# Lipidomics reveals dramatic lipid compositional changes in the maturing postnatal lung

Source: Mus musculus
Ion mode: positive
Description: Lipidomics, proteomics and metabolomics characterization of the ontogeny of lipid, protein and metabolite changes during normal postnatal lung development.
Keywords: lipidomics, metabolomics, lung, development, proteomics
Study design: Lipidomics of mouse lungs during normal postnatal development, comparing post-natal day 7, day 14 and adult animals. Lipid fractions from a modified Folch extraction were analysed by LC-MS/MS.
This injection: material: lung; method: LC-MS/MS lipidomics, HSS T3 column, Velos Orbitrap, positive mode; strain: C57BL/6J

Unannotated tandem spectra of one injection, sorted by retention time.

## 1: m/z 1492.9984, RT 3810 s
strong (>30%): 889.755 706.631 758.607 787.771 786.767 759.672 890.624 732.608 774.623
medium (5-30%): 760.665 1475.145 790.747 734.741 891.629 1323.409 813.621 692.641 735.810 733.722 679.256 883.544 817.019

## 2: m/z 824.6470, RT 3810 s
strong (>30%): 765.611 184.000 683.608
medium (5-30%): 764.764 644.706
weak (<5%): 266.955 253.037 641.630 327.024 328.100 806.709

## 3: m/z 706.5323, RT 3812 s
strong (>30%): 184.017 689.578 433.312 601.522
medium (5-30%): 519.427 383.312 409.392 411.292 489.368 671.521 289.314 573.452 547.492
weak (<5%): 517.502 407.269 461.393 261.245 521.504 271.196 491.383 580.425 579.409

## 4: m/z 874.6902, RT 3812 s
strong (>30%): 689.653 733.658 831.613 816.735 184.113 856.707 600.587
medium (5-30%): 815.651 857.715 601.560 577.498 814.776 832.701 545.527 734.697 575.571
weak (<5%): 787.306 813.724 526.442 654.793 603.598 757.594

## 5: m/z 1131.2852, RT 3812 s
strong (>30%): 355.101 371.051 445.073 356.060 341.092 447.114 372.124 429.013 357.069 281.109
medium (5-30%): 446.146 431.156 373.117 267.025 519.034 343.029 503.067 341.990 251.039 430.031 326.976 504.170

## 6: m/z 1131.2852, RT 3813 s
strong (>30%): 355.048 371.049 445.090 341.108 356.108 372.064 446.148 429.181 430.137
medium (5-30%): 342.024 281.088 519.327 266.990 325.021 503.124 498.388 267.961 520.190 250.944 504.156 282.096 415.105

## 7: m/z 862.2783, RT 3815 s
strong (>30%): 237.028
medium (5-30%): 311.057 802.608 206.970 355.008 803.585 371.039 385.069 445.087 607.177 459.157
weak (<5%): 681.116 533.108 429.040 280.925 340.981 266.957 519.115 369.095 184.020 755.215

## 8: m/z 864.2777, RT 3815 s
strong (>30%): 805.561 236.993 723.575
medium (5-30%): 238.012 681.578 239.000 311.027 183.983 206.958 804.580 371.096 355.074 447.127 461.123 357.134 459.123 313.041
weak (<5%): 535.211 281.022 609.089 209.084 806.719

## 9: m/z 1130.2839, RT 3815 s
strong (>30%): 371.062 355.045 445.073 429.024 340.974 266.956 280.957
medium (5-30%): 519.097 503.108 324.898 250.934 341.733 498.357 415.039 499.381 327.058
weak (<5%): 285.002 355.950 593.171 371.959 814.996 359.004

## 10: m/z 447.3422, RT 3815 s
strong (>30%): 289.070 141.030
medium (5-30%): 307.160 85.060 99.117 148.972
weak (<5%): 431.235 287.798 429.324

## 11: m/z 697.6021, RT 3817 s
strong (>30%): 311.292 312.295
medium (5-30%): 633.628 663.737 327.358 430.499 604.979 410.217 606.746 187.172 363.996 263.035 440.393 363.140
weak (<5%): 163.167 223.249

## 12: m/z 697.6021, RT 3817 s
strong (>30%): 311.285 312.280
medium (5-30%): 411.449 679.616 573.558 633.741 680.552 661.602 678.815 359.239
weak (<5%): 415.316 387.351 441.386 313.283 331.216

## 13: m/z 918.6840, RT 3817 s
strong (>30%): 733.719 836.686 900.705 604.473 858.775
medium (5-30%): 606.490 184.005 831.756 632.380 791.668 861.030 801.763 901.621 552.612 735.781 883.523 853.656 554.340 886.651 900.010 859.714 551.574

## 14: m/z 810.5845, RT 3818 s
strong (>30%): 751.579 184.025 669.644 750.619 390.254 392.265 629.662
medium (5-30%): 421.343 792.687 419.381 630.633 264.223 627.560 265.216 647.678 449.335 628.636 450.344 474.380
weak (<5%): 416.261 648.613 631.778

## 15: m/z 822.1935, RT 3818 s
strong (>30%): 184.072 223.062
medium (5-30%): 225.041 283.028 269.013 285.007 209.046 227.020 262.251 211.026 270.992 327.036 285.044 263.254 344.976 149.044 185.075 313.021 254.997 342.995 299.060 268.976

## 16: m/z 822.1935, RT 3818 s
strong (>30%): 252.988 266.984 326.975 763.584 341.019 401.009 207.000 184.037 312.967 386.973 641.674
medium (5-30%): 281.029 762.549 192.976 238.953 681.555 460.979 415.010 475.122 406.321 791.863 659.714

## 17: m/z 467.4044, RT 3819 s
strong (>30%): 211.161 183.150 109.052
medium (5-30%): 123.162 137.154 212.123 184.236 165.208 449.405
weak (<5%): 193.241 257.229 431.395 151.155 229.215

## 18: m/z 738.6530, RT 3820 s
strong (>30%): 738.646 597.636
medium (5-30%): 614.627 720.633 378.278 184.116 405.453 185.126 538.397 721.698 650.595 186.110 730.209 565.552 622.568 568.571 439.375 647.447 424.183 566.525 663.628
weak (<5%): 537.465

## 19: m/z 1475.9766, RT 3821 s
strong (>30%): 875.470 876.456 874.424 600.634 877.763
medium (5-30%): 873.543 757.479 857.625 1457.995 1051.851 1016.629 902.612 338.970 626.712 730.374 756.548 603.500 1378.287 602.843 599.489
weak (<5%): 732.495

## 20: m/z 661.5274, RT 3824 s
strong (>30%): 461.342 661.527 489.372 433.318
medium (5-30%): 439.389 467.397 411.357
weak (<5%): 462.063

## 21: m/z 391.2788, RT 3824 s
strong (>30%): 148.945 279.067
medium (5-30%): 113.050 373.275 294.310 261.064 299.252 166.952 317.323 355.408
weak (<5%): 293.327 159.160 123.127 219.218 233.199 119.070 331.175 151.137 260.092 135.141 203.001 187.150

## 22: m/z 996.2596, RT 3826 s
strong (>30%): 236.993
medium (5-30%): 355.003 311.019 429.127 371.073 445.126 503.081 385.080 607.242 341.037
weak (<5%): 459.151 280.972 533.132 207.022 266.919 681.275 519.200 964.313

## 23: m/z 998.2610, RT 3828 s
strong (>30%): 237.077
medium (5-30%): 238.078 239.073 311.097
weak (<5%): 223.063 482.005 448.452 154.018 175.787 328.960 680.529 163.139 963.241 620.786 324.679 317.833 117.125

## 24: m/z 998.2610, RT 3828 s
strong (>30%): 237.020
medium (5-30%): 239.019 238.124 311.115 445.220 431.079 355.068 683.183 966.186 371.130 357.013 429.083 312.064 373.047 609.265 281.048
weak (<5%): 447.092 341.009 459.100 386.162 608.169 385.082

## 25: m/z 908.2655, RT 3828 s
strong (>30%): 237.002
medium (5-30%): 355.098 311.042 429.059 371.055 280.964 445.079 207.010 340.946 385.164 503.101
weak (<5%): 459.156 223.096 267.015 519.130 667.192 741.233 890.768 889.162 607.229 533.180 205.058

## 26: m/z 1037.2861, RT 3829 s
strong (>30%): 1020.870 1019.787
medium (5-30%): 799.063 414.177 992.487 843.818 859.058 757.200 989.779 1002.881 785.443 908.741 412.225 668.717 760.369 978.915 405.884 575.482 654.524 518.257 283.094 816.514

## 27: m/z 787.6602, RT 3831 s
strong (>30%): 184.027
medium (5-30%): 769.640 646.599
weak (<5%): 184.869

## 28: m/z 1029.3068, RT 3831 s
strong (>30%): 237.077 238.078
medium (5-30%): 239.074 223.061
weak (<5%): 224.060 939.923 953.255 130.001 279.254 182.190 833.095 225.060 912.319 593.746 355.251 174.814 613.672 172.077 260.170

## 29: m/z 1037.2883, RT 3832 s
strong (>30%): 438.316 988.302 1018.817 410.302 414.284 386.430 429.477 411.272
medium (5-30%): 978.964 1019.880 627.492 415.295 974.387 428.306 909.807 1022.026 604.464 431.427 885.895 944.862 938.846 600.336

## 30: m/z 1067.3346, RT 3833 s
strong (>30%): 461.463 459.361 418.096 743.604 1034.643 756.603 760.605 721.540 949.782 836.980 747.535 646.847 1022.021
medium (5-30%): 733.252 898.688 926.862 460.308 308.277 584.796 1050.025 417.166 415.033
